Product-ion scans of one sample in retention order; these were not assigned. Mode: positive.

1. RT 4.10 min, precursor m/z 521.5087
[519.2861] 100
[283.1500] 77
[261.1091] 68
[191.1104] 57
[187.0683] 45
[373.2979] 44
[510.0059] 39
[102.0657] 36
[512.9202] 35
[370.0787] 34
[269.1753] 33
[394.1890] 33
[510.7904] 33
[234.0872] 33
[155.1122] 32
[406.7020] 32
[203.0726] 32
[305.2206] 32
[137.0603] 31
[505.3176] 31
[245.0560] 30
[252.1129] 30

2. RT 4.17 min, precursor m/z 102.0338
[88.0230] 100
[79.0172] 81
[91.0254] 25
[89.0313] 22
[96.9893] 22
[100.0353] 21
[97.0267] 19
[88.0743] 14
[88.1079] 10
[97.9482] 10

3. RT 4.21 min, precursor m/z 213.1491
[167.0119] 100
[163.0846] 94
[193.0780] 85
[144.0043] 84
[125.1009] 81
[159.1223] 80
[196.1514] 80
[213.1502] 79
[167.1470] 75
[193.0966] 75
[98.9771] 74
[211.0654] 74
[192.0969] 70
[195.1416] 70
[201.1099] 70
[116.9829] 68
[195.0903] 68
[203.1415] 68
[205.0977] 68
[133.1075] 64
[179.0660] 64
[197.1137] 64

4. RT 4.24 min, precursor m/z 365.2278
[365.2281] 100
[167.0722] 29
[363.2072] 18
[253.1351] 17
[363.2127] 16
[143.0498] 15
[203.0706] 14
[264.2031] 14
[288.1162] 14
[223.1469] 14
[347.1902] 14
[121.1087] 13
[241.0755] 13
[226.9506] 13
[245.1811] 13
[302.1159] 13
[209.1536] 13
[345.2083] 13
[121.0649] 12
[301.1154] 12
[331.1912] 12
[127.1169] 12

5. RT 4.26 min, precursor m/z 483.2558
[481.2740] 100
[483.2614] 82
[177.1070] 76
[437.2246] 60
[211.1357] 59
[297.1105] 59
[414.6643] 57
[102.0684] 56
[252.0755] 56
[315.1250] 53
[261.0746] 52
[382.1796] 52
[123.0424] 51
[137.0606] 51
[295.1447] 50
[318.6679] 50
[436.2374] 50
[219.0896] 50
[216.1068] 49
[247.1734] 49
[298.1062] 49
[100.8571] 48

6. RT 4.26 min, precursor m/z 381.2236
[381.2290] 100
[265.1423] 30
[363.2238] 25
[379.2151] 23
[192.0750] 20
[163.0771] 20
[272.1095] 19
[190.0228] 18
[232.1278] 18
[373.6833] 17
[274.1191] 17
[137.0653] 16
[212.1665] 16
[367.0190] 16
[123.0393] 15
[201.0254] 15
[240.1433] 15
[280.0690] 15
[366.2417] 15
[266.1477] 14
[335.1400] 14
[137.1305] 14

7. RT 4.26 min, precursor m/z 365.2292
[365.2301] 100
[331.1261] 25
[292.1673] 24
[363.2476] 24
[223.1128] 23
[341.1345] 23
[105.0716] 23
[191.0420] 22
[90.9761] 22
[315.0967] 21
[113.0959] 21
[254.0955] 21
[165.0886] 20
[353.7245] 20
[196.1036] 20
[117.0691] 20
[321.1597] 20
[175.0725] 19
[285.1243] 19
[345.1289] 19
[193.0858] 19
[179.0795] 18

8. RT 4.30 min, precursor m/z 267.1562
[267.1582] 100
[200.0274] 24
[249.1440] 24
[168.0809] 21
[81.0694] 21
[226.0876] 20
[259.0939] 19
[194.0713] 19
[107.0844] 19
[248.1180] 18
[260.1361] 18
[133.0982] 17
[207.2093] 17
[249.1796] 17
[100.0471] 17
[215.0516] 17
[222.0183] 16
[141.0926] 16
[107.0411] 16
[221.1148] 16
[223.0664] 16
[236.0952] 16

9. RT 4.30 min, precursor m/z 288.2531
[252.2377] 100
[267.1288] 50
[129.0945] 49
[226.1236] 47
[265.1353] 45
[208.1185] 43
[99.0423] 42
[239.1016] 41
[254.2157] 41
[85.1037] 40
[249.1419] 38
[235.2092] 36
[119.0889] 35
[242.0434] 34
[107.0823] 33
[283.0876] 32
[199.0912] 31
[268.1447] 31
[240.1121] 29
[271.1218] 29
[110.0226] 29
[199.1249] 29

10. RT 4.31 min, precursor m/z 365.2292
[365.2272] 100
[363.2133] 30
[354.1733] 26
[135.1171] 25
[263.0266] 25
[287.1707] 23
[363.6823] 23
[331.1817] 22
[345.2196] 21
[310.0751] 20
[151.1105] 19
[228.1301] 19
[357.1534] 19
[109.0602] 18
[363.2574] 18
[167.1301] 18
[301.1028] 18
[362.9616] 18
[83.0834] 18
[214.0838] 18
[248.0750] 18
[309.1366] 18

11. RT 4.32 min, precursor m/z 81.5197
[79.0159] 100
[79.2040] 16

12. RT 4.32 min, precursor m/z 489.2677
[227.1237] 100
[283.1539] 76
[471.2058] 70
[261.0370] 67
[301.1614] 65
[245.1410] 65
[247.1511] 52
[471.2567] 50
[180.0793] 48
[361.1740] 48
[112.0505] 47
[155.1030] 45
[189.1237] 45
[261.1106] 45
[171.0995] 44
[262.0688] 43
[191.1022] 43
[193.0827] 43
[346.2218] 43
[221.1976] 42
[107.0876] 41
[368.1461] 41

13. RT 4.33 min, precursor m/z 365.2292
[365.2288] 100
[363.2139] 37
[219.1393] 35
[93.0684] 24
[209.1360] 21
[263.1207] 21
[213.0890] 21
[211.9835] 20
[323.0451] 20
[179.0339] 19
[349.1928] 19
[217.1434] 18
[267.1548] 18
[261.1482] 18
[311.1940] 18
[137.0954] 18
[260.2195] 18
[277.0889] 18
[189.1264] 18
[109.1059] 17
[187.1500] 17
[262.1526] 17

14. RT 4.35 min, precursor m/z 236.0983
[236.0989] 100
[227.0608] 91
[171.1055] 78
[209.0496] 50
[125.0984] 43
[189.1156] 40
[215.1042] 34
[107.0876] 33
[116.0784] 31
[97.1030] 29
[153.0865] 29
[210.0553] 28
[147.1177] 28
[99.9882] 27
[217.1421] 26
[85.0652] 26
[184.0700] 26
[231.0886] 26
[189.0745] 25
[117.0798] 25
[201.1465] 24
[165.0296] 24

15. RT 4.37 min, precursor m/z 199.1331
[125.0939] 100
[93.0723] 80
[153.0900] 69
[187.0603] 64
[183.1046] 51
[95.0527] 47
[102.9727] 47
[155.1074] 47
[181.0877] 47
[181.1252] 47
[126.1046] 45
[115.9648] 42
[139.0106] 41
[158.1586] 41
[152.0417] 40
[135.9467] 40
[166.0769] 40
[139.1139] 38
[142.9664] 38
[107.0803] 36
[143.1092] 36
[154.1027] 36

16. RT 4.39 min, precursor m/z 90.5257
[88.0241] 100
[82.0147] 46
[79.0175] 43

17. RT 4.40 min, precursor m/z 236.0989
[236.0983] 100
[227.0604] 32
[97.1028] 20
[209.0524] 18
[170.1021] 14
[76.0965] 12
[151.0641] 12
[126.0953] 12
[189.0489] 12
[204.0871] 12
[157.0692] 12
[189.1133] 10
[191.1601] 10
[205.0805] 10
[83.0888] 10
[194.9346] 10
[167.0658] 10
[107.0864] 9
[105.0368] 9
[228.0713] 9
[171.1000] 9
[213.0949] 9

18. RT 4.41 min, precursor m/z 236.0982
[236.1001] 100
[209.0538] 21
[125.0958] 13
[231.0604] 11
[203.0960] 9
[191.0886] 9
[97.0638] 9
[177.0900] 8
[109.0748] 8
[179.0766] 8
[214.0023] 8
[227.0614] 8
[97.1069] 7
[194.1296] 7
[205.0720] 7
[197.0466] 7
[209.0930] 7
[228.0611] 7
[178.1237] 6
[190.1132] 6
[191.0365] 6
[133.0982] 6

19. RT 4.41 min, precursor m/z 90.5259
[79.0183] 100
[88.0226] 85
[87.0035] 33
[77.0317] 11

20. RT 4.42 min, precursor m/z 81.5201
[79.0197] 100
[79.5179] 49

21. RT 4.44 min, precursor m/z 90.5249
[79.0186] 100
[90.5277] 94
[88.0240] 69
[83.9966] 51
[88.4800] 17
[79.8341] 12

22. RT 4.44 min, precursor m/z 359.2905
[298.2361] 100
[359.2902] 89
[280.2295] 43
[299.2395] 29
[281.2306] 15
[197.1276] 14
[342.2656] 13
[348.6667] 11
[295.2059] 11
[88.0780] 10
[199.0912] 10
[197.0577] 10
[327.2224] 10
[165.0526] 9
[273.0884] 9
[202.1097] 9
[339.7241] 9
[273.1427] 9
[294.1195] 9
[149.0971] 9
[233.0731] 9
[339.1667] 9

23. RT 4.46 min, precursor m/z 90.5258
[88.0253] 100
[79.0172] 73
[89.0200] 51
[88.0033] 41

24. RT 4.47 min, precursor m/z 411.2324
[411.2338] 100
[409.2220] 23
[393.2181] 16
[171.1186] 16
[99.0820] 16
[367.2896] 16
[128.0768] 15
[373.2869] 15
[183.0643] 15
[89.0595] 14
[195.0653] 14
[385.1807] 14
[127.1079] 14
[183.1047] 14
[393.1826] 14
[127.0742] 14
[195.0942] 14
[277.1687] 14
[183.1397] 13
[235.1820] 13
[217.0439] 13
[218.1272] 13

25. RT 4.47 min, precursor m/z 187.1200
[187.1219] 100
[158.0411] 31
[168.0784] 24
[163.1279] 24
[141.0903] 23
[170.1256] 22
[145.9565] 22
[163.9645] 20
[120.9707] 19
[163.9448] 19
[140.0804] 18
[156.0632] 17
[181.9807] 14
[169.1276] 13
[128.9387] 5
[126.9867] 5

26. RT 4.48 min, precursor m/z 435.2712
[395.1119] 100
[435.2749] 92
[433.2634] 53
[396.1129] 27
[417.2192] 20
[227.1227] 18
[415.2325] 17
[171.1177] 16
[433.2163] 15
[411.1258] 15
[141.0550] 15
[397.1163] 14
[347.0820] 14
[313.0827] 14
[177.0550] 14
[365.0662] 14
[417.0995] 13
[173.0821] 13
[203.0735] 12
[291.1986] 12
[321.1597] 12
[410.1176] 12

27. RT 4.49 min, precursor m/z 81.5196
[79.0171] 100

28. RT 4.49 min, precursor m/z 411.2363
[411.2386] 100
[359.2294] 61
[385.2070] 59
[401.1115] 59
[179.0715] 52
[371.7046] 52
[153.0940] 50
[261.1840] 50
[303.1269] 50
[383.6517] 49
[191.0393] 47
[285.0907] 47
[393.2347] 47
[265.1292] 46
[227.0586] 46
[377.7145] 46
[185.0760] 45
[249.0732] 45
[343.0855] 45
[409.2668] 45
[127.0766] 44
[378.2175] 44

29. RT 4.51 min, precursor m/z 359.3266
[240.2323] 100
[359.3289] 64
[241.2344] 22
[160.0989] 10
[280.2392] 5
[252.2292] 5
[183.1745] 5
[242.2337] 5

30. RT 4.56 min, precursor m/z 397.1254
[397.1275] 100
[395.1100] 10
[364.0772] 9
[395.2357] 8
[382.1106] 8
[191.1133] 7
[226.0869] 6
[162.0999] 6
[356.1612] 5
[371.0674] 5
[179.1458] 5
[312.1709] 5
[204.0444] 5
[284.0730] 5
[173.1199] 5
[353.0880] 5
[181.0555] 5
[181.0930] 5
[202.9969] 5
[360.1726] 5
[361.2309] 5
[209.1189] 5

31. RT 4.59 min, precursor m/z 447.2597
[445.2709] 100
[240.2323] 79
[206.0479] 62
[245.1478] 56
[307.2752] 45
[431.2438] 43
[411.2423] 41
[429.2455] 33
[124.1189] 32
[241.2311] 31
[137.0605] 29
[171.1055] 29
[166.1385] 28
[249.0792] 28
[189.1128] 27
[179.1120] 26
[239.1694] 26
[430.9835] 25
[203.1187] 25
[127.0742] 24
[372.2300] 24
[317.1487] 24

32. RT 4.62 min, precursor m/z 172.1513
[172.1523] 100
[142.1234] 19
[128.1057] 18
[156.1367] 11
[114.0909] 11
[132.0028] 9
[99.0463] 8
[161.1334] 7
[154.1200] 7
[164.0748] 7
[104.0722] 7
[136.1068] 7
[129.9780] 7
[112.0780] 6
[88.0145] 6
[150.0151] 6
[101.0790] 6
[125.9895] 6
[130.0098] 6
[150.1141] 6
[155.1272] 6
[94.0078] 5

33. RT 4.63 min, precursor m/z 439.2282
[439.2300] 100
[437.2528] 27
[437.2195] 19
[211.0979] 15
[318.2812] 14
[273.1706] 11
[337.1867] 11
[409.1343] 11
[96.0527] 11
[182.0907] 11
[217.1524] 11
[225.0356] 10
[408.3899] 10
[81.0336] 10
[213.1007] 10
[277.1465] 10
[99.0424] 10
[245.1408] 9
[229.0691] 9
[191.1491] 9
[251.2070] 9
[325.0767] 9

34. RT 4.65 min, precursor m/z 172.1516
[172.1527] 100
[132.0054] 28
[123.0988] 24
[150.0156] 23
[122.0873] 19
[140.1062] 18
[113.0979] 17
[156.0780] 17
[130.0143] 16
[142.1214] 15
[114.1034] 15
[88.0126] 13
[104.0093] 13
[125.1342] 12
[128.1038] 11
[75.0773] 10
[129.8419] 9

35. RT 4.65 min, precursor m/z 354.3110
[354.3120] 100
[320.2537] 31
[164.1130] 19
[247.2325] 18
[225.1161] 17
[311.2975] 17
[240.1831] 17
[123.0884] 16
[282.2797] 16
[282.3080] 16
[337.2858] 16
[185.1326] 15
[177.1270] 15
[193.1907] 15
[289.2182] 15
[338.2864] 15
[224.2063] 14
[336.2590] 14
[251.1250] 14
[170.0735] 13
[131.0876] 13
[159.1161] 13

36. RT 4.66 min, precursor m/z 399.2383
[399.2403] 100
[171.1011] 53
[379.2509] 39
[397.1346] 36
[226.1194] 31
[361.1644] 31
[397.1964] 30
[76.8989] 28
[329.1224] 28
[397.2624] 28
[126.1023] 28
[93.0684] 27
[263.1655] 26
[366.2069] 26
[193.1215] 25
[99.0820] 25
[107.0864] 25
[222.0777] 24
[211.0940] 23
[243.1749] 23
[320.1827] 23
[175.1144] 23

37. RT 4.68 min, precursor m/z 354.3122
[337.2816] 100
[282.1374] 91
[110.0727] 78
[227.0282] 76
[234.0995] 74
[239.9024] 72
[177.1243] 69
[185.1732] 69
[95.0876] 68
[179.0659] 64
[123.1142] 61
[127.0741] 61
[260.2516] 60
[281.1121] 59
[295.2844] 59
[255.1590] 58
[91.0519] 57
[262.1461] 57
[294.2730] 57
[338.2919] 57
[264.2093] 56
[290.1734] 56

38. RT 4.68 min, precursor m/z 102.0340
[88.0233] 100
[79.0178] 95
[97.0286] 31
[91.0272] 30
[100.0371] 22
[84.0567] 14
[96.0468] 14
[92.9974] 11
[100.1188] 10
[92.0880] 9
[80.0209] 7

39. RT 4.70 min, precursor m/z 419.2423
[419.2444] 100
[207.0689] 47
[245.1348] 44
[400.2399] 41
[229.1439] 32
[251.1974] 32
[361.1853] 30
[256.1040] 29
[323.1989] 28
[149.0916] 26
[205.0547] 25
[417.2260] 25
[273.1638] 25
[417.1597] 24
[109.0999] 24
[125.0985] 24
[203.0959] 23
[139.0785] 23
[191.0994] 23
[247.2074] 23
[119.0845] 22
[399.2790] 22

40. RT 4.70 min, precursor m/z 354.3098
[354.3110] 100
[303.2513] 24
[177.0887] 22
[282.2793] 21
[320.2564] 19
[321.2663] 19
[334.2348] 16
[219.1835] 14
[241.1308] 14
[352.7214] 14
[314.1324] 14
[176.1535] 13
[342.1750] 13
[295.1076] 13
[142.0730] 12
[223.1406] 12
[277.2562] 12
[175.0722] 12
[263.1524] 12
[338.3001] 12
[165.0729] 12
[333.2911] 12

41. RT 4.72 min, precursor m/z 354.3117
[354.3140] 100
[320.2543] 53
[167.1042] 29
[328.0435] 20
[282.2856] 19
[303.2347] 18
[326.0460] 18
[303.2250] 16
[327.0926] 16
[93.0665] 15
[95.0876] 15
[338.2784] 15
[123.1142] 15
[235.1145] 15
[302.2488] 15
[337.2267] 15
[289.0624] 15
[293.2598] 15
[160.0513] 14
[352.2234] 14
[270.1035] 14
[278.2596] 14

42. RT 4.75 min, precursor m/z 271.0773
[260.0733] 100
[233.0398] 87
[251.0340] 51
[243.0478] 49
[267.2491] 38
[188.0168] 36
[261.0773] 35
[135.1263] 34
[242.0468] 34
[208.9978] 33
[232.0424] 33
[257.0412] 32
[177.0039] 31
[190.0965] 31
[252.0375] 31
[254.0347] 30
[238.0963] 29
[248.0435] 29
[204.0300] 29
[226.0007] 29
[198.9788] 27
[224.0363] 27

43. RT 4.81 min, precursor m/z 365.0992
[365.0993] 100
[347.1913] 15
[335.0574] 13
[123.0860] 11
[233.0775] 10
[123.1187] 10
[251.0461] 9
[303.1923] 9
[321.1770] 9
[348.1903] 9
[341.2369] 8
[363.2589] 8
[350.1360] 8
[102.0598] 8
[346.3441] 8
[346.2441] 8
[299.0893] 8
[189.1292] 7
[199.1108] 7
[249.1545] 7
[209.1102] 7
[331.3972] 7

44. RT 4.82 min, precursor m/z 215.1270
[105.0566] 100
[187.1120] 26
[105.0748] 25
[191.0857] 25
[173.0766] 25
[126.9900] 24
[181.0876] 24
[95.0856] 23
[176.0981] 23
[166.0845] 22
[204.1154] 22
[123.0802] 22
[162.0999] 21
[180.1087] 20
[143.1449] 17
[187.1473] 17
[106.0550] 16
[174.9775] 16
[125.0897] 12
[196.0420] 12
[196.9655] 12
[192.9583] 11

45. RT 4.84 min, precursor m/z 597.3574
[597.3582] 100
[595.3478] 28
[425.1251] 20
[409.2606] 18
[251.1281] 14
[485.1758] 12
[262.0915] 12
[498.7006] 12
[367.1559] 11
[169.0887] 11
[297.0621] 11
[227.0523] 11
[173.0950] 10
[177.1077] 10
[219.1394] 10
[365.1087] 10
[227.1333] 10
[251.0587] 10
[216.1300] 10
[546.7894] 10
[568.2403] 10
[270.1331] 10

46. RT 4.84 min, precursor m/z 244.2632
[244.2651] 100
[150.0458] 37
[99.0325] 35
[224.0871] 35
[235.0781] 34
[162.0365] 34
[213.0687] 28
[131.0033] 27
[160.0313] 27
[227.1963] 27
[179.1378] 27
[202.1130] 26
[143.9962] 25
[185.1353] 25
[208.1845] 25
[165.0960] 24
[210.0668] 24
[113.0958] 22
[99.9814] 21
[197.9919] 21
[201.0759] 21
[227.1393] 21

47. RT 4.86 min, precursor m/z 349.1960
[349.1909] 100
[347.2209] 95
[332.2274] 61
[178.0845] 53
[175.0749] 50
[212.0995] 50
[147.0766] 47
[123.0767] 45
[309.2241] 45
[123.0392] 44
[259.2156] 43
[85.0266] 40
[239.1262] 40
[253.1253] 40
[333.2148] 40
[221.1384] 38
[277.2181] 38
[200.2357] 36
[309.1178] 36
[324.2195] 35
[347.2632] 35
[187.1119] 34

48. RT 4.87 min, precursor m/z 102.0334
[88.0236] 100
[79.0179] 43
[97.0274] 24
[89.0181] 16
[82.0240] 15
[100.0324] 15
[92.0288] 15
[84.9587] 12

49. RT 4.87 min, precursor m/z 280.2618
[280.2639] 100
[278.2489] 34
[109.1039] 31
[250.2552] 26
[242.1239] 23
[243.1345] 20
[183.0856] 19
[205.0833] 19
[254.1173] 19
[239.0585] 19
[258.9337] 18
[173.1002] 18
[215.0228] 17
[268.1153] 17
[263.1622] 17
[203.0307] 17
[243.0445] 17
[135.0801] 16
[175.1170] 16
[210.1100] 16
[247.1292] 15
[261.1064] 15

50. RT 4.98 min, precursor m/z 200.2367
[200.2359] 100
[126.0329] 43
[190.0388] 40
[153.1380] 37
[141.1279] 30
[155.1072] 30
[157.9782] 29
[178.9645] 28
[173.1157] 27
[140.9530] 25
[158.9704] 24
[186.0027] 23
[144.0582] 16

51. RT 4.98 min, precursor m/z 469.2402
[469.2429] 100
[426.1224] 76
[211.0889] 44
[396.0773] 43
[425.1221] 43
[467.3123] 42
[245.1338] 39
[379.2739] 29
[241.1245] 28
[171.0663] 27
[125.1029] 26
[286.1427] 26
[467.0026] 26
[315.1313] 25
[365.2549] 25
[307.1275] 25
[267.1025] 24
[319.0225] 24
[342.1747] 24
[360.1986] 24
[213.1142] 24
[140.0165] 24

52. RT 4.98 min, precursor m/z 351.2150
[351.2143] 100
[142.9353] 33
[349.1995] 33
[228.0938] 21
[195.1094] 20
[307.0508] 20
[285.1000] 20
[327.1464] 20
[225.1487] 19
[203.0702] 19
[121.0427] 18
[342.1526] 18
[334.1853] 17
[343.1105] 17
[115.0833] 17
[120.0223] 17
[183.1409] 17
[210.1560] 17
[146.9993] 17
[149.0939] 17
[105.0734] 16
[217.1198] 16

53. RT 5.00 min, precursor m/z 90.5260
[88.0220] 100
[79.0165] 63
[88.0049] 55
[89.0049] 37
[87.9849] 35
[82.0886] 14

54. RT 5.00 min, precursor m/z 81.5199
[79.0175] 100
[79.5214] 60

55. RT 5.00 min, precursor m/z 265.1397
[265.1406] 100
[223.1050] 86
[218.0359] 82
[224.1139] 82
[177.1667] 78
[205.0919] 74
[183.0157] 67
[190.0994] 67
[234.7547] 67
[238.1670] 65
[262.1494] 64
[261.9336] 61
[245.9511] 59
[249.0760] 59
[166.9372] 57
[212.0241] 55
[123.1142] 54
[231.1339] 50
[225.1101] 49
[209.0756] 48
[216.0656] 46
[113.1297] 44

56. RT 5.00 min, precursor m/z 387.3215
[387.3252] 100
[300.1504] 66
[372.1301] 66
[266.2415] 61
[349.2428] 61
[385.2163] 58
[365.6815] 58
[118.9434] 57
[123.1209] 56
[326.2616] 56
[355.6656] 55
[278.2165] 53
[215.1275] 52
[298.2707] 52
[328.2563] 52
[263.1687] 51
[136.9171] 50
[167.1044] 50
[238.1946] 50
[369.2830] 50
[339.1100] 50
[352.2844] 50

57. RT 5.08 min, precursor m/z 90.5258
[88.0228] 100
[79.0174] 63
[88.0089] 39
[83.0599] 12

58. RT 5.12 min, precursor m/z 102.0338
[79.0169] 100
[88.0230] 89
[97.0276] 61
[91.0269] 18
[93.9827] 13
[92.0192] 12
[100.0312] 11
[97.9028] 7

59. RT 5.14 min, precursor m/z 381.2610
[381.2610] 100
[379.2114] 14
[379.2703] 9
[348.2884] 9
[267.1580] 8
[301.1890] 8
[343.0812] 7
[233.0561] 7
[349.1683] 7
[332.6882] 7
[249.0664] 7
[153.1011] 7
[175.1538] 7
[231.2603] 7
[147.1128] 7
[164.1231] 7
[190.1569] 7
[191.1120] 7
[362.2186] 7
[292.1872] 7
[331.2124] 7
[227.0539] 6

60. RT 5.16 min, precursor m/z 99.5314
[97.0264] 100
[79.0163] 81
[90.0122] 72
[81.8741] 60

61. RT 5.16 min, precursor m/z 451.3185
[268.2644] 100
[451.3207] 91
[449.2884] 50
[269.2714] 35
[395.1151] 21
[175.1458] 19
[388.0605] 18
[286.0451] 18
[417.3221] 18
[370.1436] 14
[397.2412] 12
[201.0559] 12
[183.1124] 12
[261.1351] 12
[335.1501] 12
[385.1452] 12
[107.0863] 12
[209.1186] 12
[402.1432] 11
[212.0703] 11
[309.1783] 11
[250.1574] 11

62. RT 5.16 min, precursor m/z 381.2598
[381.2593] 100
[379.2143] 27
[379.3119] 24
[311.1216] 18
[195.1122] 17
[328.1875] 16
[111.0834] 16
[143.1090] 16
[155.1102] 15
[230.2450] 15
[350.1804] 15
[374.1865] 15
[373.2324] 15
[320.2928] 14
[324.0579] 14
[338.3008] 14
[109.0663] 13
[193.1213] 13
[121.0996] 13
[277.0920] 13
[341.1423] 13
[189.1318] 12

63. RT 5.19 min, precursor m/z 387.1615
[341.1324] 100
[136.9192] 70
[369.2704] 64
[323.1226] 62
[359.1439] 57
[305.1078] 51
[154.9296] 49
[268.2610] 38
[298.2569] 33
[342.1269] 33
[138.9237] 32
[343.1734] 32
[172.9446] 32
[108.0855] 30
[204.9607] 30
[169.0446] 29
[343.1349] 29
[87.0462] 27
[104.0234] 27
[305.1777] 25
[191.0829] 25
[279.2298] 25

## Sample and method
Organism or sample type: Homo sapiens
Instrument: maXis
Extract: ethanol-water (1:1)
Material: hand skin swab
Time: 4 months after first collection (Time2)
Method: maXis Impact, ESI positive
Data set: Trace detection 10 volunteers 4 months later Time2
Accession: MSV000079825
